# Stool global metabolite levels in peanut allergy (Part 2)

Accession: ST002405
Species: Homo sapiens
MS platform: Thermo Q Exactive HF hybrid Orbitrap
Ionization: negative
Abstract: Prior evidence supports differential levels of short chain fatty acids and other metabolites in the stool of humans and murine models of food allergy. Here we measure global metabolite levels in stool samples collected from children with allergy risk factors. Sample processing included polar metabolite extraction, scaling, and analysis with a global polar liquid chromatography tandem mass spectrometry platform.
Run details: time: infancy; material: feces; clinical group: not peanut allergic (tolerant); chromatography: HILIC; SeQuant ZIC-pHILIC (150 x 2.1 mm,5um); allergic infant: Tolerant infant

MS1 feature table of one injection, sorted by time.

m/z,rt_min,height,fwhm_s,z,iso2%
343.124,10.64,5.5e4,73,-,-
91.039,10.64,4.2e4,5,-,-
92.021,10.64,4.1e4,22,-,-
187.108,10.67,6.2e4,26,-,-
90.027,10.67,5.7e4,100,-,-
98.966,10.67,5.2e4,6,-,-
158.045,10.67,5.2e4,14,-,-
201.040,10.69,8.3e4,26,-,-
128.071,10.69,4.4e4,8,-,-
191.067,10.71,8.8e4,20,-,-
257.114,10.71,8.7e4,19,-,-
204.051,10.71,5.9e4,17,-,-
111.019,10.71,5.4e4,20,-,-
159.029,10.73,5.8e4,16,-,-
288.072,10.73,5.7e4,18,-,-
305.099,10.73,5.5e4,19,-,-
215.056,10.73,4.8e4,27,-,-
128.035,10.73,4.7e4,27,-,-
272.173,10.73,4.6e4,18,-,-
416.168,10.73,4.2e4,18,-,-
160.097,10.73,4.2e4,9,-,-
98.024,10.73,4.1e4,22,-,-
145.050,10.73,4.1e4,34,-,-
87.008,10.76,6.6e4,19,-,-
358.055,10.76,4.3e4,15,-,-
207.580,10.76,4.0e4,17,-,-
205.017,10.78,7.5e4,18,-,-
294.083,10.78,4.9e4,18,-,-
115.039,10.78,4.4e4,8,-,-
220.082,10.80,1.5e5,18,-,-
337.078,10.80,1.3e5,24,1,-
205.071,10.80,8.4e4,17,-,-
427.109,10.80,8.2e4,17,1,-
178.072,10.80,7.6e4,14,-,-
129.055,10.80,7.3e4,42,-,-
217.071,10.80,5.7e4,35,-,-
238.083,10.80,5.1e4,18,-,-
189.059,10.80,5.0e4,14,-,-
89.038,10.80,4.8e4,14,-,-
118.073,10.80,4.6e4,7,-,-
161.081,10.80,4.2e4,11,-,-
215.033,10.83,1.6e5,15,1,32
295.105,10.83,1.5e5,17,1,-
117.055,10.83,5.3e4,36,-,-
181.028,10.83,5.0e4,15,-,-
157.050,10.83,4.9e4,22,-,-
260.041,10.83,4.1e4,15,-,-
329.103,10.85,1.2e5,22,1,-
255.051,10.85,1.1e5,11,-,-
118.027,10.85,7.0e4,15,-,-
190.035,10.85,6.2e4,13,-,-
99.044,10.85,4.0e4,6,-,-
200.056,10.87,2.0e5,12,1,-
244.166,10.87,2.0e5,15,1,-
209.066,10.87,1.6e5,15,-,-
275.125,10.87,1.4e5,17,1,-
281.088,10.87,1.2e5,37,-,-
284.125,10.87,1.2e5,17,1,-
224.056,10.87,1.1e5,19,-,-
213.040,10.87,7.7e4,18,-,-
118.027,10.87,7.3e4,12,-,-
367.105,10.87,7.0e4,15,1,-
259.013,10.87,5.5e4,16,-,-
218.078,10.87,4.7e4,24,-,-
89.009,10.87,4.5e4,14,-,-
359.194,10.87,4.4e4,15,-,-
74.990,10.87,4.3e4,92,-,-
98.966,10.87,3.9e4,15,-,-
103.998,10.87,3.9e4,18,-,-
251.077,10.90,2.3e5,40,-,-
123.061,10.90,2.2e5,15,-,-
203.056,10.90,1.4e5,22,-,-
206.067,10.90,1.2e5,23,-,-
74.024,10.90,4.4e4,18,-,-
96.976,10.90,4.3e4,19,-,-
224.067,10.92,3.0e5,15,1,-
267.072,10.92,9.7e4,30,-,-
144.066,10.92,8.9e4,15,-,-
141.016,10.92,6.1e4,15,-,-
182.057,10.92,6.1e4,19,-,-
286.105,10.92,5.8e4,23,-,-
220.028,10.92,5.4e4,31,-,-
89.039,10.92,5.0e4,12,-,-
159.066,10.92,4.7e4,5,-,-
142.050,10.92,4.5e4,6,-,-
333.094,10.92,4.3e4,31,-,-
139.984,10.94,2.5e5,15,-,-
202.072,10.94,2.4e5,19,-,-
232.082,10.94,1.6e5,20,1,-
302.099,10.94,4.8e4,12,-,-
184.061,10.94,4.6e4,33,-,-
688.280,10.94,4.1e4,16,-,-
217.119,10.94,3.8e4,19,-,-
261.061,10.97,1.6e5,23,1,-
185.045,10.97,5.4e4,25,-,-
238.072,10.97,4.7e4,24,-,-
343.137,10.97,4.6e4,17,2,-
99.044,10.99,1.3e5,15,-,-
334.125,10.99,6.9e4,17,-,-
214.588,10.99,5.5e4,14,-,-
303.120,11.01,1.4e5,21,1,-
102.055,11.01,7.7e4,13,-,-
430.183,11.01,6.8e4,16,1,-
111.019,11.01,5.1e4,23,-,-
142.050,11.01,4.8e4,6,-,-
227.023,11.01,4.7e4,14,-,-
98.966,11.01,4.1e4,17,-,-
157.050,11.01,3.9e4,20,-,-
161.007,11.03,9.0e4,10,-,-
80.011,11.03,5.8e4,121,-,-
130.050,11.03,4.5e4,19,-,-
94.963,11.03,4.1e4,9,-,-
280.104,11.05,1.3e5,17,-,-
95.975,11.05,4.6e4,9,-,-
284.027,11.07,1.6e5,16,1,13
302.136,11.07,8.7e4,20,-,-
95.979,11.07,7.0e4,20,-,-
354.156,11.07,6.8e4,29,-,-
247.130,11.07,4.8e4,15,-,-
589.235,11.07,4.7e4,20,-,-
103.998,11.07,4.1e4,20,-,-
144.102,11.07,4.0e4,9,-,-
202.083,11.09,1.9e5,13,-,-
145.050,11.09,1.4e5,8,-,-
177.022,11.09,1.4e5,13,-,-
166.054,11.09,1.3e5,28,-,-
207.033,11.09,9.0e4,31,-,-
291.072,11.09,6.5e4,37,-,-
89.038,11.09,5.3e4,10,-,-
215.023,11.09,4.8e4,12,-,-
126.055,11.09,4.1e4,30,-,-
182.045,11.11,1.5e5,16,-,-
274.093,11.11,1.1e5,21,-,-
161.082,11.11,8.6e4,17,-,-
87.008,11.11,8.3e4,39,-,-
171.138,11.11,7.1e4,84,-,-
309.109,11.11,5.6e4,23,-,-
161.009,11.11,5.3e4,7,-,-
218.010,11.11,4.7e4,15,-,-
187.061,11.14,2.3e5,23,-,-
264.055,11.14,1.0e5,16,-,-
141.016,11.14,7.2e4,14,-,-
231.051,11.14,5.8e4,26,-,-
123.901,11.14,5.7e4,17,-,-
196.077,11.14,4.3e4,10,-,-
173.045,11.16,3.8e5,42,1,-
531.124,11.16,1.9e5,14,1,-
265.058,11.16,1.8e5,14,2,-
212.056,11.16,1.6e5,17,1,-
262.039,11.16,1.0e5,33,-,-
305.135,11.16,9.1e4,18,-,-
131.046,11.16,8.1e4,16,-,-
228.051,11.16,6.6e4,20,-,-
122.002,11.16,6.0e4,12,-,-
103.998,11.16,5.6e4,16,-,-
159.077,11.16,4.7e4,8,-,-
269.114,11.16,4.6e4,16,-,-
268.103,11.16,4.2e4,11,-,-
101.023,11.18,3.7e5,38,-,-
245.012,11.18,3.5e5,11,1,-
237.061,11.18,3.4e5,35,1,-
208.061,11.18,1.4e5,15,-,-
115.076,11.18,1.1e5,14,-,-
92.046,11.18,9.7e4,13,-,-
164.980,11.18,8.8e4,19,-,-
171.029,11.18,6.0e4,19,-,-
233.012,11.18,5.3e4,10,-,-
257.078,11.18,5.0e4,15,-,-
197.056,11.18,4.1e4,17,-,-
323.062,11.20,2.1e5,14,-,-
326.109,11.20,1.5e5,11,-,-
357.104,11.20,1.3e5,20,1,-
359.120,11.20,1.2e5,19,-,-
246.098,11.20,1.2e5,13,-,-
255.062,11.20,1.0e5,13,-,-
227.115,11.20,8.6e4,18,-,-
285.073,11.20,8.2e4,15,-,-
394.154,11.20,7.2e4,11,-,-
325.115,11.20,6.8e4,12,-,-
207.050,11.20,6.7e4,16,-,-
141.016,11.20,6.6e4,9,-,-
416.167,11.20,5.9e4,11,-,-
146.013,11.20,5.8e4,13,-,-
287.088,11.20,5.3e4,10,-,-
89.008,11.20,5.3e4,7,-,-
244.082,11.20,4.5e4,15,-,-
526.191,11.20,4.3e4,12,-,-
149.556,11.20,4.3e4,7,-,-
196.573,11.20,4.3e4,10,-,-
391.136,11.20,4.3e4,13,-,-
333.096,11.20,3.9e4,40,-,-
168.027,11.22,1.2e5,10,-,-
282.062,11.22,1.2e5,13,-,-
231.110,11.22,1.0e5,14,-,-
87.008,11.22,9.3e4,24,-,-
369.103,11.22,8.9e4,15,-,-
170.045,11.22,8.4e4,8,-,-
190.017,11.22,6.7e4,11,-,-
237.043,11.22,6.2e4,13,-,-
91.039,11.22,4.9e4,32,-,-
487.166,11.22,4.8e4,13,-,-
149.045,11.22,4.8e4,21,-,-
186.051,11.22,4.8e4,14,-,-
201.037,11.22,4.8e4,12,-,-
325.077,11.22,4.3e4,13,-,-
149.060,11.22,3.8e4,15,-,-
314.099,11.22,3.8e4,10,-,-
71.013,11.25,3.4e5,39,-,-
124.031,11.25,2.4e5,4,-,-
143.034,11.25,2.1e5,39,-,-
211.036,11.25,1.2e5,13,-,-
88.054,11.25,1.2e5,17,-,-
189.040,11.25,9.3e4,17,-,-
303.083,11.25,6.7e4,13,-,-
115.039,11.25,6.6e4,18,-,-
262.039,11.25,6.4e4,9,-,-
258.062,11.25,6.2e4,17,-,-
250.039,11.25,5.5e4,14,-,-
210.040,11.25,5.3e4,9,-,-
257.125,11.25,4.8e4,11,-,-
153.016,11.25,4.3e4,12,-,-
230.067,11.27,3.2e5,16,1,-
119.034,11.27,1.7e5,39,-,-
85.028,11.27,1.1e5,14,-,-
257.066,11.27,8.8e4,15,-,-
88.025,11.27,8.0e4,19,-,-
92.047,11.27,6.6e4,11,-,-
232.028,11.27,5.8e4,25,-,-
368.119,11.27,5.7e4,10,-,-
96.976,11.27,5.0e4,16,-,-
243.018,11.27,4.8e4,11,-,-
199.024,11.27,4.4e4,13,-,-
273.062,11.27,4.3e4,7,-,-
231.062,11.27,3.9e4,7,-,-
123.981,11.30,3.2e5,15,-,-
271.061,11.30,1.8e5,12,-,-
143.107,11.30,1.7e5,179,-,-
170.045,11.30,1.3e5,6,-,-
288.120,11.30,1.0e5,13,-,-
95.979,11.30,7.7e4,20,-,-
146.077,11.30,7.1e4,9,-,-
117.018,11.30,5.6e4,13,-,-
93.000,11.30,5.4e4,10,-,-
242.078,11.30,5.3e4,15,-,-
248.023,11.30,5.2e4,13,-,-
340.129,11.30,4.6e4,9,-,-
206.010,11.30,4.3e4,9,-,-
236.077,11.33,1.2e5,19,-,-
89.038,11.33,6.1e4,25,-,-
203.002,11.33,6.0e4,16,-,-
181.014,11.33,4.9e4,13,-,-
229.035,11.33,4.7e4,13,-,-
239.077,11.33,3.8e4,7,-,-
215.067,11.35,3.7e5,22,-,-
311.099,11.35,3.0e5,15,1,-
72.020,11.35,1.4e5,12,-,-
253.083,11.35,1.1e5,17,-,-
111.019,11.35,9.6e4,11,-,-
473.151,11.35,8.9e4,13,-,-
436.113,11.35,8.8e4,15,-,-
289.140,11.35,8.5e4,9,-,-
123.901,11.35,7.8e4,21,-,-
93.523,11.35,7.8e4,16,-,-
189.053,11.35,7.4e4,6,-,-
272.125,11.35,7.2e4,17,-,-
129.055,11.35,7.2e4,32,-,-
131.071,11.35,6.8e4,36,-,-
128.071,11.35,6.3e4,16,-,-
74.990,11.35,5.4e4,9,-,-
127.006,11.35,5.1e4,4,-,-
139.039,11.35,4.6e4,11,-,-
158.081,11.35,4.2e4,9,-,-
230.582,11.35,3.9e4,24,-,-
207.989,11.37,3.6e5,20,-,-
188.010,11.37,2.6e5,11,-,-
144.066,11.37,1.6e5,17,-,-
115.076,11.37,1.3e5,17,-,-
377.120,11.37,8.3e4,12,-,-
434.097,11.37,7.2e4,21,-,-
235.170,11.37,5.7e4,59,-,-
123.991,11.37,5.6e4,12,-,-
89.008,11.37,5.3e4,16,-,-
98.023,11.37,4.6e4,16,-,-
226.036,11.37,4.3e4,15,-,-
267.099,11.40,1.7e5,15,-,-
248.951,11.40,8.7e4,10,-,-
115.039,11.40,7.8e4,6,-,-
273.000,11.40,7.7e4,12,-,-
250.021,11.40,6.8e4,8,-,-
125.977,11.40,6.0e4,12,-,-
501.046,11.40,5.9e4,5,-,-
174.985,11.40,5.3e4,23,-,-
126.055,11.40,5.1e4,15,-,-
362.076,11.40,4.1e4,11,-,-
125.899,11.40,3.9e4,15,-,-
499.051,11.43,2.7e5,10,-,-
149.986,11.43,2.5e5,15,-,-
125.003,11.43,1.7e5,14,-,-
83.494,11.43,1.5e5,13,-,-
374.037,11.43,1.4e5,12,-,-
386.157,11.43,1.2e5,17,-,-
251.067,11.43,8.8e4,13,-,-
624.065,11.43,7.4e4,9,-,-
521.033,11.43,6.1e4,13,-,-
79.956,11.45,1.8e5,17,-,-
188.008,11.45,1.6e5,13,-,-
210.040,11.45,1.0e5,18,-,-
93.972,11.45,7.6e4,7,-,-
249.092,11.45,7.5e4,13,-,-
197.975,11.45,6.7e4,18,-,-
124.056,11.45,6.5e4,9,-,-
117.018,11.45,6.4e4,17,-,-
91.039,11.45,5.6e4,6,-,-
396.018,11.45,5.3e4,10,-,-
123.985,11.45,4.3e4,17,-,-
79.956,11.48,1.8e5,18,-,-
270.076,11.48,1.4e5,12,-,-
231.098,11.48,1.1e5,17,-,-
118.050,11.48,9.5e4,15,-,-
312.123,11.48,7.1e4,11,-,-
314.075,11.48,5.7e4,8,-,-
92.021,11.48,5.2e4,45,-,-
143.071,11.48,5.2e4,11,-,-
261.073,11.48,4.7e4,13,-,-
129.091,11.48,4.2e4,13,-,-
229.044,11.48,4.1e4,9,-,-
131.090,11.48,4.0e4,21,-,-
125.006,11.50,3.6e5,5,-,-
124.335,11.50,1.1e5,17,-,-
144.077,11.50,1.0e5,5,-,-
181.061,11.50,4.9e4,14,-,-
89.039,11.50,4.9e4,11,-,-
292.059,11.50,4.6e4,14,-,-
373.209,11.50,4.1e4,6,-,-
348.123,11.50,3.9e4,8,-,-
219.051,11.52,1.3e5,22,-,-
123.679,11.52,1.1e5,18,-,-
132.029,11.52,7.3e4,12,-,-
90.027,11.52,7.1e4,25,-,-
127.050,11.52,6.4e4,14,-,-
180.030,11.52,6.3e4,11,-,-
94.997,11.52,6.2e4,20,-,-
167.043,11.52,5.6e4,13,-,-
402.152,11.54,7.8e4,15,-,-
115.039,11.54,6.4e4,8,-,-
96.976,11.54,6.2e4,18,-,-
304.115,11.54,5.7e4,20,-,-
287.150,11.54,5.5e4,11,-,-
235.046,11.54,5.0e4,37,-,-
146.081,11.54,4.8e4,12,-,-
272.089,11.54,4.8e4,6,-,-
239.115,11.54,4.4e4,11,-,-
175.024,11.56,1.7e5,13,-,-
265.083,11.56,1.2e5,18,-,-
144.077,11.56,7.0e4,7,-,-
117.055,11.56,5.9e4,49,-,-
161.056,11.56,5.0e4,14,-,-
219.070,11.56,3.9e4,22,-,-
164.071,11.58,2.6e5,18,1,-
216.051,11.58,2.5e5,36,-,-
223.108,11.58,2.5e5,17,1,-
231.087,11.58,1.9e5,12,1,-
466.124,11.58,1.4e5,17,-,-
95.979,11.58,1.4e5,21,-,-
79.956,11.58,1.0e5,4,-,-
313.119,11.58,9.7e4,15,-,-
243.062,11.58,5.8e4,19,-,-
156.030,11.58,5.7e4,12,-,-
202.072,11.58,5.0e4,13,-,-
395.051,11.58,4.2e4,8,-,-
187.036,11.58,4.1e4,14,-,-
309.083,11.61,2.9e5,40,1,4
238.039,11.61,1.1e5,17,-,-
329.099,11.61,8.5e4,17,-,-
94.963,11.61,7.4e4,50,-,-
339.093,11.61,7.2e4,33,-,-
135.044,11.61,6.4e4,54,-,-
145.098,11.61,6.3e4,7,-,-
533.210,11.61,6.0e4,10,-,-
200.572,11.61,4.9e4,7,-,-
131.071,11.61,4.5e4,10,-,-
478.167,11.61,4.3e4,17,-,-
105.935,11.61,3.9e4,8,-,-
215.056,11.63,1.2e5,19,-,-
96.976,11.63,7.3e4,18,-,-
156.066,11.63,7.0e4,17,-,-
155.034,11.63,4.6e4,10,-,-
128.071,11.63,4.1e4,20,-,-
286.060,11.63,4.1e4,8,-,-
176.071,11.63,4.0e4,9,-,-
271.061,11.65,3.8e5,13,1,-
234.062,11.65,2.6e5,18,-,-
293.043,11.65,2.1e5,13,-,-
260.078,11.65,2.0e5,21,-,-
416.168,11.65,1.3e5,13,1,-
166.054,11.65,1.0e5,24,-,-
76.969,11.65,9.3e4,25,-,-
201.040,11.65,7.7e4,21,-,-
113.024,11.65,7.4e4,24,-,-
464.108,11.65,6.5e4,16,-,-
